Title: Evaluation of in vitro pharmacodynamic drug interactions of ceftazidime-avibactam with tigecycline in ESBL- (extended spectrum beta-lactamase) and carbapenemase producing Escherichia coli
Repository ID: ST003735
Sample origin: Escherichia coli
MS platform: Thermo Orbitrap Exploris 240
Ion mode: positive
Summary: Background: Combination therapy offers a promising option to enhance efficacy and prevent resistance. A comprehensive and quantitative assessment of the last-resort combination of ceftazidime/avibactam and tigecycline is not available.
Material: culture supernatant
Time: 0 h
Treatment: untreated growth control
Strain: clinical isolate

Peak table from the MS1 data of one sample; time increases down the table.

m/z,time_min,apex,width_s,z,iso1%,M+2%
425.262,12.72,3.4e6,9,1,17,-
188.176,12.72,7.9e5,6,-,-,-
727.888,12.72,7.9e5,15,2,78,-
519.259,12.72,7.7e5,11,2,45,-
247.140,12.72,6.3e5,6,-,-,-
270.181,12.72,6.2e5,10,1,13,-
245.113,12.72,6.2e5,10,-,-,-
375.224,12.74,7.1e6,9,1,18,2
386.132,12.74,1.2e6,8,1,14,-
483.243,12.74,7.7e5,15,2,59,-
411.223,12.75,5.2e6,8,1,21,-
329.193,12.75,6.4e5,7,-,-,-
84.081,12.77,6.6e5,5,-,-,-
347.229,12.77,5.9e5,9,1,27,-
226.155,12.78,5.2e6,7,1,11,-
86.096,12.78,4.7e6,15,-,-,-
70.064,12.78,1.6e6,7,-,-,-
506.245,12.78,1.1e6,6,1,26,-
166.086,12.80,5.2e6,9,-,-,-
245.163,12.80,2.7e6,7,-,-,-
407.196,12.80,2.2e6,7,1,19,-
415.219,12.80,1.2e6,7,-,-,-
122.586,12.80,1.2e6,7,-,-,-
90.055,12.81,3.2e6,6,-,-,-
303.112,12.81,1.2e6,8,1,13,-
262.139,12.81,8.3e5,6,1,18,-
271.103,12.81,7.0e5,6,-,-,-
421.186,12.83,1.9e6,6,1,18,-
106.050,12.83,1.4e6,25,-,-,-
267.109,12.83,1.4e6,7,1,11,-
532.283,12.83,7.9e5,7,1,23,-
367.197,12.85,1.5e6,6,1,17,-
393.180,12.85,6.2e5,6,-,-,-
590.788,12.85,6.1e5,12,2,57,-
212.066,12.86,7.6e5,7,-,-,-
245.077,12.91,1.5e6,6,1,12,-
386.214,12.92,1.7e6,7,1,18,-
311.124,12.94,1.5e6,6,1,16,-
374.214,12.94,1.3e6,5,-,-,-
416.748,12.94,7.5e5,8,2,41,-
166.086,12.95,5.2e6,9,-,-,-
310.187,12.95,4.3e6,5,1,12,-
257.124,12.95,1.8e6,7,1,11,-
221.077,12.95,9.8e5,6,-,-,-
278.153,12.95,7.3e5,5,-,-,-
569.777,12.95,5.7e5,6,-,-,-
90.055,12.97,3.1e6,8,-,-,-
285.203,12.97,1.4e6,5,-,-,-
364.135,12.98,8.6e5,6,1,18,-
70.065,13.00,4.6e6,42,1,5,-
399.238,13.00,2.3e6,8,-,-,-
175.114,13.01,5.2e6,7,1,8,13
523.341,13.01,4.6e6,6,1,21,-
157.108,13.01,2.3e6,7,1,5,-
175.150,13.01,2.1e6,5,1,9,-
175.087,13.01,1.9e6,7,-,-,-
175.126,13.01,1.1e6,6,-,-,-
355.250,13.01,9.3e5,6,-,-,-
228.417,13.01,5.8e5,5,-,-,-
175.124,13.03,4.2e6,7,-,-,-
70.065,13.03,3.9e6,3,1,6,-
177.123,13.03,2.5e6,7,1,9,-
72.081,13.03,2.1e6,4,-,-,-
130.097,13.03,2.0e6,7,-,-,-
697.453,13.03,1.9e6,5,1,26,-
175.125,13.03,1.6e6,7,-,-,-
176.125,13.03,1.6e6,7,-,-,-
180.135,13.03,1.0e6,6,-,-,-
197.101,13.03,1.0e6,8,-,-,-
60.055,13.03,1.0e6,6,-,-,-
512.293,13.03,6.6e5,6,-,-,-
175.151,13.05,1.4e6,4,1,13,-
175.128,13.05,7.0e5,7,-,-,-
112.087,13.05,6.6e5,9,-,-,-
175.105,13.05,6.0e5,6,-,-,-
175.123,13.06,3.4e6,10,-,-,-
115.086,13.06,8.8e5,18,-,-,-
70.065,13.08,3.8e6,6,-,-,-
188.175,13.11,3.6e6,7,1,10,-
90.055,13.11,3.1e6,4,-,-,-
285.084,13.11,1.7e6,9,1,10,-
227.114,13.11,1.4e6,6,1,11,9
86.096,13.14,4.6e6,11,-,-,-
150.058,13.14,3.0e6,71,-,-,-
131.129,13.14,1.1e6,4,-,-,-
401.214,13.14,1.0e6,6,1,23,-
416.225,13.14,8.7e5,12,1,18,-
201.111,13.14,7.1e5,6,-,-,-
90.055,13.15,3.5e6,10,-,-,-
416.166,13.15,1.6e6,6,1,19,-
166.086,13.17,5.2e6,34,-,-,-
311.173,13.17,1.3e6,5,-,-,-
74.060,13.17,1.1e6,43,-,-,-
239.114,13.17,6.2e5,7,-,-,-
569.759,13.17,5.9e5,8,2,59,-
303.112,13.18,3.3e6,6,1,11,5
129.102,13.18,9.9e5,6,-,-,-
372.224,13.18,6.1e5,9,-,-,-
244.165,13.20,5.9e6,17,1,12,3
86.096,13.20,4.4e6,12,-,-,-
72.081,13.20,2.9e6,14,-,-,-
479.724,13.20,8.4e5,8,2,40,-
120.081,13.21,1.4e6,284,-,-,-
256.645,13.21,7.5e5,7,-,-,-
131.129,13.23,6.6e6,5,1,7,-
153.133,13.23,1.4e6,4,-,-,-
512.282,13.23,1.3e6,8,1,22,-
346.208,13.24,2.4e6,8,1,15,-
358.208,13.24,1.4e6,13,-,-,-
161.128,13.24,6.8e5,4,-,-,-
286.151,13.24,5.8e5,7,-,-,-
272.171,13.26,2.1e6,19,1,17,-
213.098,13.26,1.6e6,7,1,14,-
157.108,13.26,1.5e6,5,-,-,-
313.209,13.26,7.8e5,4,-,-,-
284.171,13.26,7.1e5,17,-,-,-
148.110,13.28,4.7e6,9,1,8,-
147.108,13.28,4.6e6,5,-,-,-
147.118,13.28,2.4e6,7,-,-,-
136.106,13.28,1.9e6,10,-,-,-
249.071,13.28,6.5e5,7,-,-,-
153.133,13.29,6.5e6,5,-,-,-
173.128,13.29,1.5e6,11,1,16,-
269.149,13.31,2.0e6,7,1,19,-
101.107,13.31,1.3e6,10,-,-,-
477.270,13.31,7.8e5,6,1,30,-
373.208,13.31,7.6e5,6,-,-,-
228.418,13.31,7.1e5,6,-,-,-
317.193,13.31,7.0e5,9,-,-,-
371.232,13.32,1.2e6,12,-,-,-
439.218,13.34,3.9e6,6,1,20,-
130.106,13.34,9.0e5,9,-,-,-
131.083,13.34,7.0e5,11,-,-,-
542.292,13.35,1.3e6,10,-,-,-
290.145,13.37,5.4e6,6,1,11,-
225.126,13.37,4.6e6,13,1,11,6
277.139,13.37,2.2e6,6,1,16,-
396.236,13.37,1.1e6,8,2,44,-
130.090,13.37,9.5e5,5,-,-,-
147.087,13.37,7.7e5,8,-,-,-
459.267,13.37,6.5e5,8,-,-,-
333.213,13.38,5.5e6,7,1,16,-
120.065,13.38,2.5e6,11,-,-,-
130.090,13.38,7.9e5,11,-,-,-
375.223,13.40,4.6e6,7,1,17,-
490.250,13.40,3.7e6,6,1,20,-
70.065,13.40,3.4e6,6,-,-,-
569.777,13.40,1.0e6,11,2,63,-
507.277,13.41,3.3e6,10,2,48,-
557.303,13.41,2.6e6,8,1,26,-
695.328,13.41,1.2e6,12,2,61,-
331.208,13.43,1.4e6,8,1,14,-
106.050,13.43,1.2e6,19,-,-,-
103.123,13.43,8.4e5,7,-,-,-
86.096,13.44,5.9e6,62,1,6,-
218.150,13.44,2.6e6,6,1,9,-
494.308,13.44,9.0e5,12,1,27,-
388.219,13.44,7.2e5,10,1,19,-
515.257,13.44,5.9e5,6,-,-,-
285.203,13.46,3.5e6,8,1,14,-
90.055,13.46,3.0e6,12,1,7,-
72.081,13.46,2.8e6,11,-,-,-
662.311,13.46,6.7e5,21,1,28,-
205.118,13.46,6.1e5,7,-,-,-
247.658,13.46,6.0e5,9,-,-,-
445.240,13.46,5.8e5,8,1,19,-
70.065,13.47,3.5e6,7,-,-,-
258.145,13.47,9.0e5,7,-,-,-
249.045,13.49,2.1e6,6,-,-,-
241.031,13.49,1.6e6,7,1,7,9
245.038,13.49,9.5e5,7,-,-,-
143.105,13.49,8.7e5,7,-,-,-
278.651,13.51,7.6e5,8,2,22,-
120.065,13.52,2.6e6,9,-,-,-
304.161,13.52,1.9e6,6,1,13,-
304.174,13.52,8.7e5,6,-,-,-
106.050,13.57,1.1e6,8,-,-,-
213.098,13.58,5.8e6,6,1,8,-
555.277,13.58,1.4e6,9,1,29,-
526.243,13.58,6.0e5,11,1,23,-
120.065,13.60,2.6e6,5,-,-,-
501.375,13.60,1.0e6,10,1,26,-
690.312,13.60,9.8e5,13,2,70,-
468.197,13.60,6.1e5,6,1,20,-
243.109,13.61,1.7e6,8,1,9,7
290.146,13.61,1.4e6,5,1,11,-
427.709,13.61,1.1e6,10,2,51,-
289.187,13.61,9.1e5,8,-,-,-
251.191,13.61,5.8e5,10,2,27,-
397.255,13.63,2.8e6,9,1,20,-
277.139,13.63,1.3e6,6,1,12,-
118.086,13.64,3.7e6,9,-,-,-
72.081,13.64,2.8e6,28,-,-,-
84.081,13.64,2.0e6,4,-,-,-
267.109,13.66,6.5e5,6,-,-,-
409.752,13.66,6.5e5,10,2,42,-
148.116,13.67,1.6e6,12,-,-,-
354.177,13.67,9.0e5,6,1,18,-
247.153,13.67,8.1e5,6,-,-,-
360.199,13.67,7.8e5,7,1,15,-
